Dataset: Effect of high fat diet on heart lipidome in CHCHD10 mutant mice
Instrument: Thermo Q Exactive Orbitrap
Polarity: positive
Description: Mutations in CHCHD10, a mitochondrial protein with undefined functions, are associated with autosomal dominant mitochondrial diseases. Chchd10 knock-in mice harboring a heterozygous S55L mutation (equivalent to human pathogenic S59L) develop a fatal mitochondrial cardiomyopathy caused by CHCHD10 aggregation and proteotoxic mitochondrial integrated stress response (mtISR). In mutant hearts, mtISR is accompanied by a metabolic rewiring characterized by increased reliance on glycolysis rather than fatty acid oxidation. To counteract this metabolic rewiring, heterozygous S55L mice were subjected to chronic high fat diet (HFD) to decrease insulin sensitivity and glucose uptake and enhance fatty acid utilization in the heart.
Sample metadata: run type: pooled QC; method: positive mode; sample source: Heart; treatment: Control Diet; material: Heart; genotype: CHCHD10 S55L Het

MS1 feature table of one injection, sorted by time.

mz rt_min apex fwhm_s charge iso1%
369.351 23.17 1.3e6 13 - -
353.319 23.17 1.3e6 8 - -
950.732 23.17 1.1e6 12 - -
884.776 23.17 1.0e6 16 - -
355.226 23.17 6.3e5 8 - -
828.682 23.19 7.7e6 10 1 56
636.663 23.19 1.8e6 6 - -
532.410 23.19 1.2e6 34 - -
374.240 23.19 9.4e5 9 - -
1056.832 23.22 4.4e6 11 1 80
776.674 23.22 1.1e6 17 - -
810.717 23.22 1.0e6 8 - -
638.614 23.22 8.3e5 8 - -
938.779 23.22 8.2e5 22 - -
620.603 23.22 7.6e5 10 - -
653.547 23.22 4.8e5 32 - -
648.737 23.24 3.1e6 8 1 57
865.707 23.24 1.3e6 19 - -
724.643 23.24 1.2e6 8 - -
593.585 23.24 1.0e6 6 - -
966.753 23.24 1.0e6 5 1 64
803.693 23.24 7.3e5 8 - -
635.542 23.24 7.0e5 19 - -
611.596 23.24 6.2e5 7 - -
894.808 23.27 4.2e6 14 1 55
842.706 23.27 3.4e6 12 - -
383.330 23.27 3.2e6 8 1 38
899.766 23.27 2.1e6 17 1 56
994.819 23.27 1.6e6 8 - -
549.487 23.27 1.6e6 10 1 26
750.659 23.27 1.5e6 16 1 54
873.752 23.27 1.2e6 15 1 79
706.669 23.27 1.0e6 7 1 36
868.790 23.27 9.9e5 10 - -
754.727 23.27 8.3e5 7 - -
732.721 23.27 7.9e5 7 - -
891.726 23.27 7.4e5 13 - -
835.486 23.27 6.5e5 11 - -
1189.763 23.27 6.5e5 8 1 85
680.655 23.27 5.8e5 11 - -
601.468 23.27 4.8e5 14 - -
935.806 23.27 3.8e5 14 - -
629.549 23.29 5.4e6 23 1 44
614.571 23.29 1.2e6 14 1 42
940.792 23.29 8.6e5 15 1 49
948.855 23.29 7.0e5 27 - -
710.664 23.29 6.9e5 8 1 63
637.558 23.29 6.0e5 19 - -
844.712 23.29 5.7e5 7 - -
589.518 23.29 5.0e5 18 - -
341.304 23.29 5.0e5 31 - -
617.512 23.29 4.4e5 18 - -
906.808 23.29 4.3e5 19 1 52
663.948 23.29 4.2e5 36 - -
587.540 23.29 4.1e5 17 - -
852.512 23.29 4.0e5 10 - -
1032.833 23.31 5.2e6 10 1 68
942.752 23.31 2.6e6 17 1 63
992.768 23.31 2.0e6 7 1 66
724.716 23.31 1.9e6 10 1 70
982.818 23.31 1.1e6 11 1 59
997.866 23.31 1.0e6 7 1 49
631.564 23.31 8.5e5 25 - -
1023.881 23.31 8.3e5 8 1 76
765.577 23.31 7.6e5 41 - -
338.341 23.31 7.4e5 25 - -
885.788 23.31 7.2e5 12 - -
794.645 23.31 7.0e5 11 - -
596.596 23.31 5.2e5 12 1 39
908.786 23.31 4.8e5 7 1 82
838.747 23.33 2.2e6 12 1 72
808.737 23.33 1.6e6 10 1 46
822.752 23.33 1.4e6 11 1 48
680.690 23.33 1.3e6 8 1 46
974.872 23.33 1.3e6 18 - -
986.873 23.33 9.1e5 12 1 61
522.560 23.33 7.8e5 7 - -
947.844 23.33 7.2e5 19 - -
957.805 23.33 5.4e5 13 - -
398.435 23.33 5.1e5 7 - -
579.569 23.33 4.7e5 14 - -
465.393 23.33 4.2e5 7 - -
948.964 23.33 4.1e5 14 - -
439.378 23.33 3.8e5 10 - -
904.794 23.33 3.8e5 18 - -
712.643 23.35 8.4e6 11 1 45
864.763 23.35 5.2e6 34 1 65
920.822 23.35 3.3e6 27 1 64
848.768 23.35 1.5e6 12 - -
834.752 23.35 1.2e6 11 1 61
367.335 23.35 1.2e6 11 - -
1070.849 23.35 1.2e6 10 1 64
1000.888 23.35 1.0e6 17 1 67
1059.851 23.35 9.7e5 14 - -
960.858 23.35 7.8e5 17 1 63
861.772 23.35 5.8e5 10 - -
796.733 23.35 5.3e5 17 1 81
607.564 23.35 5.3e5 21 - -
640.587 23.35 4.8e5 21 1 57
916.794 23.38 8.1e6 22 1 63
916.738 23.38 1.2e6 14 1 64
870.694 23.38 1.1e6 7 1 64
856.723 23.40 2.6e6 14 1 57
782.569 23.40 9.3e5 41 - -
802.763 23.40 9.1e5 10 1 62
836.612 23.40 8.4e5 26 1 37
790.625 23.40 7.9e5 11 - -
639.574 23.40 7.0e5 31 - -
662.571 23.40 6.9e5 30 - -
734.567 23.40 6.9e5 27 - -
769.556 23.40 5.8e5 31 - -
759.635 23.40 5.7e5 28 1 73
808.581 23.40 5.5e5 31 1 48
762.594 23.40 5.5e5 13 - -
838.630 23.40 5.2e5 11 - -
746.565 23.40 5.0e5 37 - -
776.748 23.40 4.9e5 13 - -
610.539 23.40 4.6e5 23 - -
537.535 23.40 4.2e5 18 - -
776.556 23.40 3.8e5 20 - -
837.520 23.43 7.2e6 8 1 45
1034.845 23.43 1.6e6 17 1 56
726.659 23.43 1.6e6 12 1 48
1046.850 23.43 1.0e6 10 1 57
946.840 23.43 1.0e6 21 - -
662.946 23.43 8.7e5 41 - -
942.808 23.43 8.2e5 25 1 64
901.807 23.43 6.3e5 6 - -
768.742 23.43 5.9e5 8 - -
661.951 23.43 5.1e5 36 - -
840.706 23.45 4.5e6 15 1 54
724.680 23.45 1.7e6 8 1 46
738.730 23.45 1.1e6 11 1 60
698.664 23.45 9.7e5 8 1 59
996.834 23.45 8.6e5 10 1 62
412.450 23.45 8.2e5 7 - -
664.731 23.45 6.5e5 8 1 54
828.777 23.45 6.1e5 10 1 54
970.821 23.45 4.2e5 5 - -
1012.778 23.45 4.1e5 10 1 61
654.602 23.45 4.1e5 23 - -
866.721 23.47 6.3e6 14 1 67
752.674 23.47 3.3e6 13 1 54
1084.865 23.47 1.3e6 11 1 67
628.585 23.47 1.3e6 14 1 42
691.658 23.47 9.2e5 8 1 47
896.710 23.47 8.3e5 7 1 46
694.705 23.47 6.8e5 8 1 61
809.664 23.47 5.2e5 7 - -
708.685 23.47 4.3e5 8 1 60
878.779 23.47 4.0e5 19 - -
673.647 23.47 4.0e5 8 - -
1038.794 23.47 3.8e5 8 - -
804.706 23.49 7.4e6 10 1 50
778.690 23.49 5.2e6 11 1 52
1022.850 23.49 1.6e6 8 1 64
665.642 23.49 1.4e6 8 1 47
952.830 23.49 8.2e5 8 - -
647.632 23.49 6.4e5 8 - -
642.602 23.49 6.4e5 34 1 45
828.708 23.49 6.4e5 8 1 66
706.705 23.49 5.9e5 10 1 54
808.661 23.49 5.3e5 5 - -
988.886 23.49 5.3e5 22 1 72
682.669 23.49 4.9e5 10 - -
898.786 23.49 4.4e5 7 - -
910.785 23.49 4.4e5 14 - -
977.891 23.49 4.2e5 14 - -
781.648 23.52 3.4e6 10 1 58
375.175 23.52 2.3e6 31 1 19
964.835 23.52 6.6e5 5 - -
1028.861 23.52 5.2e5 15 1 72
639.627 23.52 4.7e5 7 - -
936.803 23.52 4.3e5 15 - -
621.617 23.52 4.3e5 6 - -
591.534 23.52 4.1e5 30 - -
1064.812 23.52 4.0e5 8 1 67
1078.930 23.52 4.0e5 9 - -
1002.847 23.52 3.9e5 11 1 70
830.721 23.54 7.1e6 9 1 58
1020.798 23.54 1.4e6 12 1 62
938.815 23.54 5.8e5 10 1 51
962.871 23.54 5.7e5 19 1 76
1014.847 23.54 4.8e5 7 1 62
968.768 23.56 8.2e6 16 1 73
994.783 23.56 5.2e6 9 1 67
856.737 23.56 3.3e6 8 1 53
1051.913 23.56 9.0e5 9 1 92
976.886 23.56 7.4e5 22 - -
872.742 23.56 6.4e5 11 - -
979.851 23.56 5.0e5 7 - -
892.793 23.59 8.1e6 14 1 65
1010.848 23.59 3.7e6 12 1 61
897.759 23.59 2.0e6 11 - -
984.833 23.59 1.4e6 12 1 67
752.747 23.59 1.4e6 8 1 66
1060.864 23.59 1.2e6 12 1 91
708.720 23.59 8.8e5 11 - -
1002.903 23.59 7.7e5 18 1 80
1025.896 23.59 6.8e5 8 1 85
918.808 23.61 7.2e6 22 1 68
866.777 23.61 2.6e6 11 1 78
1036.864 23.61 2.1e6 12 1 65
577.425 23.61 1.4e6 9 - -
962.763 23.61 1.0e6 9 1 64
1050.772 23.61 9.7e5 8 1 67
785.587 23.61 8.0e5 11 - -
507.346 23.61 6.9e5 7 - -
373.236 23.61 6.0e5 5 - -
327.304 23.61 5.2e5 9 - -
387.252 23.61 4.3e5 5 - -
951.796 23.63 5.7e6 9 1 31
876.800 23.63 5.3e6 11 1 54
907.725 23.63 5.0e6 9 1 68
964.809 23.63 4.8e6 9 1 77
885.670 23.63 4.3e6 9 1 79
888.798 23.63 3.8e6 14 1 83
936.778 23.63 3.2e6 9 1 61
547.471 23.63 3.0e6 11 1 42
781.611 23.63 2.9e6 8 1 59
713.549 23.63 2.8e6 9 1 56
671.502 23.63 2.8e6 8 1 43
603.439 23.63 2.7e6 8 1 37
850.783 23.63 2.6e6 12 1 57
467.314 23.63 2.2e6 9 1 34
836.767 23.63 2.0e6 9 1 64
645.487 23.63 2.0e6 9 1 58
797.664 23.63 1.8e6 8 - -
909.745 23.63 1.5e6 9 - -
739.565 23.63 1.4e6 8 1 69
988.779 23.63 1.4e6 14 1 60
659.502 23.63 1.4e6 9 1 43
904.821 23.63 1.3e6 14 - -
509.362 23.63 1.3e6 9 1 39
399.252 23.63 1.2e6 11 1 33
523.377 23.63 1.1e6 9 - -
849.772 23.63 1.1e6 8 - -
767.597 23.63 1.1e6 7 1 49
901.645 23.63 1.1e6 8 1 75
441.299 23.63 1.0e6 11 - -
861.771 23.63 1.0e6 12 - -
831.663 23.63 8.3e5 8 - -
395.366 23.63 8.3e5 8 - -
495.440 23.63 7.8e5 9 - -
796.719 23.63 7.7e5 8 - -
709.724 23.63 6.8e5 7 - -
810.752 23.63 6.8e5 12 1 31
643.471 23.63 6.7e5 7 - -
932.767 23.63 6.5e5 11 - -
524.381 23.63 6.5e5 5 - -
575.409 23.63 6.3e5 9 - -
685.518 23.63 6.0e5 7 - -
807.625 23.63 5.5e5 8 - -
442.303 23.63 5.4e5 5 - -
549.393 23.63 5.2e5 7 - -
699.534 23.63 4.9e5 8 - -
902.814 23.65 5.9e6 14 - -
862.784 23.65 4.3e6 11 1 65
923.746 23.65 3.4e6 7 1 79
535.377 23.65 2.3e6 11 1 51
521.456 23.65 2.2e6 9 1 34
573.487 23.65 2.2e6 12 1 45
727.565 23.65 1.5e6 9 1 50
874.784 23.65 1.5e6 9 1 68
455.315 23.65 1.4e6 9 - -
591.440 23.65 1.3e6 8 - -
944.820 23.65 1.1e6 23 1 71
822.731 23.65 1.0e6 10 - -
578.428 23.65 9.8e5 7 - -
565.565 23.65 9.3e5 12 - -
824.767 23.65 9.2e5 15 1 58
519.440 23.65 8.7e5 8 - -
493.424 23.65 7.5e5 9 - -
660.951 23.65 6.5e5 27 - -
882.812 23.65 6.2e5 10 - -
563.408 23.65 6.1e5 5 - -
758.221 23.65 4.8e5 23 - -
823.676 23.67 2.6e6 11 1 66
804.777 23.67 1.5e6 10 1 57
830.793 23.67 1.3e6 8 1 56
849.693 23.70 3.0e6 11 1 65
551.594 23.70 1.4e6 8 - -
792.552 23.70 1.3e6 33 - -
606.553 23.70 1.1e6 34 - -
771.645 23.70 9.2e5 9 1 65
801.685 23.70 9.1e5 25 - -
839.651 23.70 8.1e5 10 1 76
613.569 23.70 5.7e5 8 - -
928.829 23.72 6.7e6 12 1 59
914.815 23.72 4.2e6 12 1 65
865.552 23.72 3.1e6 8 1 40
550.591 23.72 2.3e6 8 - -
900.800 23.72 2.2e6 5 - -
794.566 23.72 6.9e5 19 - -
737.056 23.72 6.5e5 42 - -
1121.993 23.72 6.4e5 24 - -
392.287 23.72 6.4e5 38 - -
857.813 23.72 6.2e5 8 - -
632.527 23.72 5.9e5 38 1 44
915.779 23.72 4.1e5 14 - -
949.724 23.72 3.8e5 15 - -
996.798 23.74 7.3e6 20 1 73
980.861 23.74 6.5e6 12 1 62
954.846 23.74 5.4e6 12 1 68
875.707 23.74 3.3e6 12 1 67
941.835 23.74 2.5e6 14 - -
1022.811 23.74 2.1e6 11 1 100
938.817 23.74 2.0e6 11 1 57
1014.793 23.74 1.9e6 11 1 62
1066.827 23.74 1.8e6 11 1 72
1040.811 23.74 1.7e6 11 1 64
926.813 23.74 1.5e6 11 1 70
853.727 23.74 1.1e6 7 1 51
891.684 23.74 9.8e5 12 1 64
827.708 23.74 8.7e5 11 - -
750.558 23.74 6.2e5 36 - -
856.811 23.74 5.2e5 10 - -
901.723 23.77 4.4e6 14 1 53
966.846 23.77 3.8e6 14 1 76
754.690 23.77 3.7e6 15 1 58
978.844 23.77 1.3e6 16 1 81
953.834 23.77 1.1e6 10 - -
897.679 23.77 1.1e6 8 - -
899.709 23.77 1.0e6 8 1 54
941.698 23.77 8.3e5 7 - -
1090.825 23.77 6.7e5 12 1 106
1048.828 23.77 6.5e5 7 - -
793.555 23.77 6.2e5 36 - -
618.513 23.77 4.9e5 34 - -
873.692 23.77 4.4e5 10 - -
780.706 23.79 8.5e6 12 1 50
925.723 23.79 2.1e6 10 1 71
951.738 23.79 2.1e6 10 1 55
1030.878 23.79 1.6e6 11 1 76
990.846 23.79 1.5e6 12 1 97
1016.862 23.79 1.3e6 10 1 63
917.698 23.79 1.0e6 15 1 79
962.815 23.79 9.0e5 10 - -
695.009 23.79 5.9e5 14 - -
1079.943 23.79 5.7e5 8 - -
409.382 23.79 5.6e5 14 - -
722.736 23.79 5.0e5 7 - -
958.784 23.79 5.0e5 8 - -
736.059 23.79 4.3e5 5 - -
1004.862 23.81 2.3e6 10 1 85
977.752 23.81 5.4e5 9 1 95
988.827 23.81 4.9e5 8 1 95
968.717 23.81 4.5e5 10 - -
426.466 23.84 2.1e6 8 1 33
1038.879 23.84 8.7e5 8 1 90
1116.840 23.84 5.6e5 8 1 79
656.617 23.84 5.6e5 11 - -
961.800 23.84 4.9e5 9 - -
942.698 23.84 4.0e5 5 - -
1057.897 23.84 3.9e5 5 - -
884.768 23.86 8.1e6 8 1 62
935.787 23.86 1.2e6 8 - -
964.831 23.86 1.1e6 9 - -
1092.840 23.86 9.9e5 8 1 72
706.647 23.86 6.8e5 8 - -
597.487 23.86 4.0e5 8 - -
920.822 23.88 2.8e6 9 1 62
1024.829 23.88 2.4e6 16 1 70
943.712 23.88 1.1e6 7 1 59
744.552 23.88 8.3e5 37 - -
707.651 23.88 5.9e5 7 - -
1013.868 23.88 4.7e5 7 - -
969.724 23.88 4.5e5 5 - -
909.770 23.90 2.8e6 8 - -
990.794 23.90 2.0e6 9 - -
895.811 23.90 8.1e5 7 - -
825.691 23.92 6.8e6 12 1 66
867.680 23.92 2.8e6 11 1 64
908.767 23.92 2.5e6 11 - -
841.665 23.92 1.8e6 8 1 59
547.471 23.95 7.2e6 9 1 38
521.455 23.95 4.9e6 9 1 42
829.725 23.95 3.2e6 11 1 58
799.675 23.95 2.4e6 8 1 51
838.780 23.95 1.5e6 11 - -
832.811 23.95 1.1e6 12 - -
903.817 23.97 4.9e6 9 - -
523.471 23.97 3.5e6 9 1 31
877.801 23.97 3.2e6 9 - -
858.825 23.97 1.6e6 12 - -
495.439 23.97 1.4e6 8 - -
853.805 23.97 6.8e5 16 - -
573.486 23.99 6.4e6 9 1 30
881.758 23.99 3.2e6 11 - -
1016.810 23.99 2.0e6 12 1 85
928.830 24.01 6.9e6 11 1 57
914.814 24.01 4.2e6 20 - -
955.848 24.01 4.0e6 9 - -
940.832 24.01 3.9e6 17 - -
910.784 24.01 3.6e6 27 1 72
769.668 24.01 3.5e6 8 - -
919.714 24.01 3.0e6 13 1 50
882.758 24.01 2.9e6 8 - -
1032.890 24.03 3.0e6 12 - -
375.175 24.03 1.3e6 13 - -
